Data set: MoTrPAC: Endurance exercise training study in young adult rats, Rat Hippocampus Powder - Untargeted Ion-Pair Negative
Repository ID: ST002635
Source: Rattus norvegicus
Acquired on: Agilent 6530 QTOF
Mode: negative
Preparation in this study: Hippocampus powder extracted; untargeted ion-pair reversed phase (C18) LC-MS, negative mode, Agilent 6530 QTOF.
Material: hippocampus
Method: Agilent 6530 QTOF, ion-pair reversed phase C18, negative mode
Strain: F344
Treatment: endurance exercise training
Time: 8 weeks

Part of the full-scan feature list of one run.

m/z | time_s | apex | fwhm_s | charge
922.024 | 867 | 1.1e3 | 10 | 1
558.283 | 867 | 9.6e2 | 17 | -
503.372 | 868 | 3.3e3 | 7 | -
1146.042 | 868 | 2.0e3 | 8 | -
1147.022 | 868 | 1.7e3 | 11 | -
1061.028 | 868 | 1.5e3 | 9 | -
551.313 | 868 | 1.5e3 | 15 | -
231.941 | 868 | 1.3e3 | 4 | -
1177.044 | 868 | 1.3e3 | 10 | -
390.308 | 868 | 1.2e3 | 4 | -
858.006 | 868 | 1.1e3 | 4 | -
970.033 | 868 | 1.0e3 | 4 | -
897.003 | 868 | 9.6e2 | 6 | 1
1086.036 | 869 | 1.5e3 | 4 | -
1149.046 | 869 | 1.2e3 | 18 | -
930.019 | 869 | 1.1e3 | 11 | -
933.017 | 869 | 8.9e2 | 8 | -
1166.024 | 870 | 1.8e3 | 20 | -
472.327 | 870 | 1.8e3 | 5 | -
1041.019 | 870 | 1.3e3 | 12 | -
928.002 | 870 | 1.0e3 | 13 | -
484.268 | 871 | 2.6e3 | 13 | -
953.022 | 871 | 1.9e3 | 12 | -
1052.014 | 871 | 1.7e3 | 6 | -
1154.022 | 871 | 1.7e3 | 10 | -
1190.025 | 871 | 1.5e3 | 15 | -
995.013 | 871 | 1.2e3 | 29 | -
1197.024 | 871 | 1.2e3 | 8 | -
989.012 | 871 | 1.2e3 | 22 | -
1171.002 | 871 | 1.1e3 | 8 | -
1003.005 | 871 | 1.1e3 | 8 | -
962.994 | 871 | 9.6e2 | 20 | -
996.724 | 872 | 3.7e3 | 12 | -
1166.676 | 872 | 3.5e3 | 10 | -
741.796 | 872 | 3.1e3 | 12 | -
544.268 | 872 | 2.9e3 | 4 | -
486.866 | 872 | 2.1e3 | 6 | -
992.003 | 872 | 1.9e3 | 10 | -
1090.016 | 872 | 1.9e3 | 6 | -
1104.040 | 872 | 1.7e3 | 14 | -
1148.017 | 872 | 1.7e3 | 8 | -
1064.027 | 872 | 1.6e3 | 23 | -
1106.013 | 872 | 1.6e3 | 4 | -
1024.005 | 872 | 1.5e3 | 4 | -
1069.002 | 872 | 1.4e3 | 6 | -
868.047 | 872 | 1.4e3 | 9 | -
985.006 | 872 | 1.4e3 | 23 | 1
1018.015 | 872 | 1.3e3 | 6 | -
1032.014 | 872 | 1.3e3 | 8 | -
1172.034 | 872 | 1.2e3 | 11 | -
1125.009 | 872 | 1.1e3 | 8 | -
1089.008 | 872 | 1.0e3 | 18 | -
1153.040 | 872 | 1.0e3 | 20 | -
1137.011 | 872 | 1.0e3 | 7 | -
942.013 | 872 | 1.0e3 | 10 | -
1067.019 | 872 | 1.0e3 | 10 | -
1073.031 | 872 | 9.7e2 | 13 | -
911.745 | 873 | 3.7e3 | 8 | -
1081.704 | 873 | 3.3e3 | 12 | -
826.768 | 873 | 3.3e3 | 8 | -
571.843 | 873 | 2.3e3 | 12 | -
886.024 | 873 | 1.8e3 | 8 | -
1162.028 | 873 | 1.8e3 | 16 | -
1012.007 | 873 | 1.8e3 | 15 | -
1114.020 | 873 | 1.7e3 | 12 | -
1010.023 | 873 | 1.6e3 | 10 | -
388.237 | 873 | 1.6e3 | 5 | -
1060.027 | 873 | 1.6e3 | 7 | -
1108.021 | 873 | 1.4e3 | 16 | -
970.009 | 873 | 1.3e3 | 6 | -
1050.016 | 873 | 1.2e3 | 15 | -
1141.034 | 873 | 1.2e3 | 8 | -
1179.024 | 873 | 1.2e3 | 9 | -
920.008 | 873 | 1.0e3 | 11 | -
1188.023 | 874 | 1.6e3 | 15 | 1
586.319 | 874 | 1.6e3 | 21 | -
1184.035 | 874 | 1.5e3 | 17 | -
1128.022 | 874 | 1.5e3 | 17 | -
994.014 | 874 | 1.4e3 | 8 | -
1194.023 | 874 | 1.3e3 | 16 | -
1163.007 | 874 | 1.3e3 | 7 | -
1030.015 | 874 | 1.3e3 | 11 | -
988.011 | 874 | 1.2e3 | 15 | -
469.020 | 874 | 1.2e3 | 13 | -
727.576 | 874 | 1.1e3 | 7 | -
1026.014 | 874 | 1.1e3 | 5 | -
686.268 | 874 | 1.1e3 | 5 | -
1127.017 | 874 | 9.7e2 | 12 | -
1071.006 | 874 | 9.3e2 | 11 | -
1196.046 | 875 | 1.4e3 | 7 | -
1088.034 | 875 | 1.2e3 | 6 | -
1052.031 | 875 | 1.1e3 | 6 | -
1175.037 | 875 | 9.1e2 | 7 | -
544.276 | 876 | 2.8e3 | 5 | 1
1160.931 | 876 | 2.5e3 | 10 | -
309.169 | 876 | 2.4e3 | 8 | -
1034.006 | 876 | 1.7e3 | 40 | -
1198.036 | 876 | 1.6e3 | 17 | -
1190.046 | 876 | 1.4e3 | 5 | -
1118.025 | 876 | 1.3e3 | 15 | -
